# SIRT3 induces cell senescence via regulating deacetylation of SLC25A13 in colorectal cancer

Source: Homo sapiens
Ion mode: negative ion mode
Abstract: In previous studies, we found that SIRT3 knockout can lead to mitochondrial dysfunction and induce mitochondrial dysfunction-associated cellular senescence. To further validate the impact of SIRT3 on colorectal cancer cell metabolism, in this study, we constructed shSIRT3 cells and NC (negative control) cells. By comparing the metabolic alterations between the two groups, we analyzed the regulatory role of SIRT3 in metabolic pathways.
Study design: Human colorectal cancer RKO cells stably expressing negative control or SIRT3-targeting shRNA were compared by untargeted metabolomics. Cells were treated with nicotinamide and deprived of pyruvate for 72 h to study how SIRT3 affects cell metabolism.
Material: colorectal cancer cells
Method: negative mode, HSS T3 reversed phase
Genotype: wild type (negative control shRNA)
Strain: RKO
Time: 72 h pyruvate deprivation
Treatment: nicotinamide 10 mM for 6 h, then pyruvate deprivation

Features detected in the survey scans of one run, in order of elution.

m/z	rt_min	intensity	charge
183.0646	9.17	6.8e5	-
261.1331	9.17	4.7e5	-
135.0433	9.17	4.1e5	-
189.0764	9.17	2.6e5	-
257.0475	9.17	1.8e5	-
438.1321	9.19	1.4e6	1
271.0663	9.19	2.7e5	-
260.0916	9.21	2.9e5	-
226.0528	9.21	1.8e5	-
102.9549	9.22	1.9e5	-
200.1275	9.24	1.7e5	-
218.0478	9.24	1.6e5	-
179.0809	9.24	1.6e5	-
206.0807	9.26	2.0e6	-
185.0802	9.26	1.3e6	1
370.1062	9.26	3.2e5	-
362.8739	9.26	3.2e5	-
141.0902	9.26	3.0e5	-
254.0658	9.26	2.6e5	-
333.1097	9.26	1.9e5	-
452.1479	9.28	1.7e6	1
350.1165	9.28	5.8e5	-
194.0806	9.28	3.1e5	-
422.1376	9.28	1.8e5	-
231.1224	9.28	1.6e5	-
236.0915	9.29	1.5e6	-
458.1043	9.29	1.4e6	1
244.0636	9.29	4.1e5	-
263.1488	9.29	3.5e5	-
148.0498	9.31	8.3e5	-
186.0756	9.31	3.5e5	-
105.0439	9.31	2.2e5	-
245.1381	9.31	2.2e5	-
227.0911	9.31	1.5e5	-
430.1034	9.33	3.2e5	-
330.1446	9.33	3.1e5	-
212.0913	9.34	5.6e5	-
297.1330	9.34	5.5e5	1
168.0648	9.34	3.6e5	-
359.1333	9.34	3.0e5	-
313.1281	9.34	2.1e5	-
671.3055	9.34	1.9e5	-
389.0240	9.34	1.6e5	-
127.0745	9.36	1.8e6	1
179.0332	9.36	8.3e5	-
343.2043	9.36	5.7e5	-
425.1371	9.38	9.9e5	1
147.0433	9.38	6.0e5	-
119.0483	9.38	3.2e5	-
174.0543	9.38	3.1e5	-
233.0417	9.38	2.6e5	-
241.1068	9.38	2.4e5	-
578.1580	9.38	1.6e5	-
135.0433	9.39	3.6e5	-
488.1322	9.39	1.8e5	-
196.0712	9.39	1.8e5	-
400.1894	9.41	6.4e5	-
207.0647	9.41	2.2e5	-
323.1056	9.43	4.7e5	-
392.1844	9.43	4.6e5	-
305.0950	9.43	2.8e5	-
387.0769	9.43	1.8e5	-
397.1761	9.43	1.8e5	-
459.1641	9.43	1.6e5	-
373.0822	9.44	1.4e6	1
414.0959	9.44	8.6e5	-
703.2085	9.44	7.1e5	1
273.1234	9.44	6.8e5	1
496.0225	9.44	4.3e5	-
436.0776	9.44	3.9e5	-
451.0249	9.44	3.5e5	-
449.0771	9.44	2.2e5	-
453.0255	9.44	2.1e5	-
406.1426	9.44	2.0e5	-
82.0279	9.46	8.7e5	-
189.1116	9.46	3.3e5	-
303.1371	9.46	3.1e5	-
228.0321	9.46	3.1e5	-
419.0878	9.46	2.7e5	-
349.2076	9.46	2.4e5	-
164.0335	9.46	2.0e5	-
141.0650	9.46	1.5e5	-
107.0232	9.48	1.2e6	-
122.0341	9.48	1.1e6	-
196.0599	9.48	9.8e5	1
148.0497	9.48	9.2e5	-
422.1374	9.48	8.6e5	1
152.0698	9.48	7.7e5	-
332.2178	9.48	5.1e5	-
127.0494	9.48	4.3e5	-
187.0606	9.48	3.0e5	-
182.0554	9.48	2.6e5	-
104.0235	9.48	2.5e5	-
178.0604	9.48	2.2e5	-
173.0451	9.48	2.0e5	-
162.0291	9.48	1.8e5	-
475.1589	9.48	1.7e5	-
193.0716	9.48	1.6e5	-
239.0764	9.48	1.5e5	-
136.0497	9.49	1.1e6	-
134.0341	9.49	8.7e5	-
241.0715	9.49	4.9e5	-
124.0497	9.49	4.9e5	-
166.0604	9.49	4.0e5	-
175.0608	9.49	3.9e5	-
160.0498	9.49	2.4e5	-
133.0388	9.49	2.0e5	-
98.0341	9.49	1.9e5	-
177.0765	9.49	1.7e5	-
90.0079	9.49	1.7e5	-
448.1530	9.51	1.8e6	1
1038.0175	9.51	7.9e5	2
91.0283	9.51	4.1e5	-
150.0654	9.51	3.8e5	-
138.0654	9.51	3.5e5	-
138.0290	9.51	2.7e5	-
205.0713	9.51	1.7e5	-
568.3333	9.51	1.5e5	-
209.0779	9.53	5.5e5	-
193.0490	9.53	4.4e5	-
125.0953	9.53	3.1e5	-
110.0422	9.53	2.6e5	-
498.2260	9.54	3.5e5	-
157.0852	9.56	3.6e5	-
255.1128	9.56	2.5e5	-
459.1644	9.56	2.0e5	-
273.1332	9.56	1.7e5	-
299.9178	9.56	1.6e5	-
401.0762	9.58	6.0e5	1
93.0075	9.58	5.6e5	-
289.1002	9.58	2.3e5	-
162.0655	9.58	2.3e5	-
564.2469	9.58	1.9e5	-
163.0383	9.59	6.6e5	-
379.0955	9.59	1.6e5	-
542.2156	9.61	6.3e5	1
154.0128	9.61	2.0e5	-
112.0214	9.61	2.0e5	-
214.1433	9.63	1.3e6	1
215.0335	9.63	2.4e5	-
253.1434	9.63	2.1e5	-
221.0805	9.64	2.8e5	-
149.0589	9.64	2.4e5	-
247.0211	9.66	4.1e5	-
337.1216	9.66	2.9e5	-
210.1121	9.66	2.0e5	-
180.0649	9.68	2.5e5	-
473.1433	9.68	2.1e5	-
1029.0121	9.68	1.6e5	2
243.1224	9.71	2.1e5	-
375.0288	9.71	1.5e5	-
475.1593	9.73	2.3e5	-
421.0346	9.73	2.2e5	-
173.0550	9.73	2.2e5	-
284.1491	9.73	1.7e5	-
207.0105	9.74	4.9e5	-
249.0214	9.74	3.1e5	-
144.0549	9.76	2.0e5	-
514.1630	9.76	1.7e5	-
199.0960	9.78	4.0e5	-
321.1905	9.79	3.2e5	-
209.0653	9.79	3.1e5	-
507.1851	9.79	2.1e5	-
144.0436	9.81	1.6e6	-
208.0963	9.83	3.7e5	-
269.1205	9.83	2.0e5	-
145.0851	9.84	1.2e6	-
226.1070	9.84	7.6e5	-
401.0761	9.86	5.0e5	1
421.1852	9.86	3.4e5	-
374.2532	9.86	2.0e5	-
200.0912	9.89	1.0e6	1
156.1012	9.89	3.9e5	-
480.2965	9.93	3.9e5	-
163.0382	9.94	4.5e5	-
282.0969	9.94	2.3e5	-
231.9303	9.96	1.5e6	-
450.1686	9.96	8.1e5	1
260.0916	9.98	7.9e5	-
482.1405	9.99	5.8e5	1
228.1590	10.03	1.9e6	1
187.9401	10.03	2.3e5	-
283.1092	10.03	1.9e5	-
169.0852	10.03	1.7e5	-
602.3091	10.04	5.4e5	-
159.1008	10.04	4.5e5	-
337.1855	10.04	3.4e5	-
120.0184	10.04	2.2e5	-
416.2462	10.04	2.2e5	-
187.0054	10.04	1.6e5	-
260.0585	10.06	7.6e5	-
357.2200	10.06	2.1e5	-
190.0857	10.06	1.9e5	-
600.2935	10.06	1.7e5	-
234.0758	10.08	6.1e5	-
197.8063	10.08	6.1e5	-
251.0912	10.08	1.6e5	-
158.0705	10.09	6.4e5	-
171.1009	10.09	4.9e5	-
475.1590	10.09	2.7e5	-
